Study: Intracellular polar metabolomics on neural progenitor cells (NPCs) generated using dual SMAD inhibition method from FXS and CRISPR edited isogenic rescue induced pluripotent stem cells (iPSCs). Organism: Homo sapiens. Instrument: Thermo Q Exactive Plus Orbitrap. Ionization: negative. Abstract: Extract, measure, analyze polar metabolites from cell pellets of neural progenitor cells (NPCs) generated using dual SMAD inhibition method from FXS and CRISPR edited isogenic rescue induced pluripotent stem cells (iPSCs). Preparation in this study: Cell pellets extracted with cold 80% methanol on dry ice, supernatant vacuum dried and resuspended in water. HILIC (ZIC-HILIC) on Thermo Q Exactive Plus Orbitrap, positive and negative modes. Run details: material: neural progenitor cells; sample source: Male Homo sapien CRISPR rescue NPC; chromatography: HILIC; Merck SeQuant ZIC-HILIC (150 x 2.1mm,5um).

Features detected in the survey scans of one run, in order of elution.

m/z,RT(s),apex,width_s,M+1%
118.997,619,6.7e5,11,-
340.940,619,5.0e5,17,10
134.051,619,2.6e5,14,-
304.919,619,1.8e5,13,-
418.918,619,1.7e5,18,-
236.988,619,1.2e5,44,-
232.061,619,1.0e5,361,-
190.050,619,9.5e4,6,-
366.937,619,9.2e4,14,-
137.060,619,8.5e4,19,-
97.028,621,8.5e5,63,-
164.071,621,8.5e4,11,-
252.983,621,1.9e5,10,-
402.011,622,8.3e4,11,-
440.133,624,2.5e5,10,-
134.042,624,2.0e5,6,-
110.974,624,1.7e5,66,-
216.928,624,1.5e5,37,-
155.045,624,1.4e5,21,-
126.018,624,9.8e4,9,-
146.024,624,9.2e4,11,-
248.080,624,1.3e5,33,-
80.964,625,5.7e5,20,-
236.910,625,3.0e5,19,-
237.091,625,2.1e5,42,-
230.068,625,1.7e5,36,-
312.172,625,1.5e5,47,-
137.071,625,1.3e5,46,-
166.017,625,1.3e5,36,-
504.868,625,1.1e5,16,26
373.857,625,1.1e5,20,-
485.134,625,1.0e5,34,-
432.824,625,9.7e4,21,33
170.996,626,4.8e5,73,-
314.888,626,2.7e5,16,-
139.937,626,1.5e5,19,-
132.041,626,1.4e5,73,-
304.079,626,1.1e5,9,-
499.150,626,9.9e4,34,26
176.950,626,9.0e4,17,-
311.169,627,8.1e5,36,-
393.073,627,4.0e5,10,-
348.912,627,3.1e5,18,14
426.890,627,2.0e5,14,16
323.099,627,1.1e5,6,-
450.835,627,1.1e5,16,-
514.285,627,8.4e4,6,-
294.881,628,7.3e5,18,-
372.858,628,5.2e5,17,-
235.913,628,4.5e5,19,16
408.879,628,4.3e5,16,-
175.946,628,3.6e5,21,-
134.051,628,2.5e5,13,-
176.943,628,1.8e5,40,-
468.846,628,1.2e5,17,-
229.046,628,1.2e5,10,-
109.941,628,1.2e5,26,-
325.184,629,7.2e5,46,21
313.891,629,4.9e5,16,-
254.921,629,2.7e5,18,-
188.057,629,1.9e5,6,-
183.066,629,1.4e5,7,-
127.002,629,1.1e5,29,-
526.135,629,1.1e5,10,26
295.880,629,1.1e5,23,-
259.013,629,1.1e5,30,-
170.976,629,1.1e5,7,-
136.039,629,1.0e5,26,-
100.984,629,9.2e4,34,-
390.869,630,6.2e5,17,24
339.200,630,3.1e5,36,-
332.899,630,1.3e5,17,-
535.085,630,9.3e4,11,39
338.067,631,4.7e5,9,13
253.924,631,4.1e5,19,22
297.153,631,3.3e5,38,19
106.980,631,2.9e5,77,-
122.975,631,1.6e5,13,-
486.856,631,1.5e5,20,-
409.879,631,9.7e4,17,-
139.003,631,8.9e4,7,-
164.071,631,8.4e4,6,-
88.987,632,6.1e5,9,-
134.052,632,2.5e5,10,-
171.102,632,1.4e5,72,-
205.035,632,1.0e5,10,-
207.066,632,9.8e4,6,-
170.081,632,8.8e4,29,-
177.066,632,8.6e4,27,-
134.041,634,2.6e5,16,-
155.946,634,1.4e5,27,-
233.924,634,8.6e4,23,-
410.946,634,7.6e5,14,-
232.924,635,4.5e5,26,-
209.030,635,3.0e5,30,-
174.954,635,2.2e5,32,-
488.924,635,1.8e5,13,20
165.040,635,1.8e5,33,-
189.003,635,1.3e5,13,-
94.976,635,1.1e5,13,-
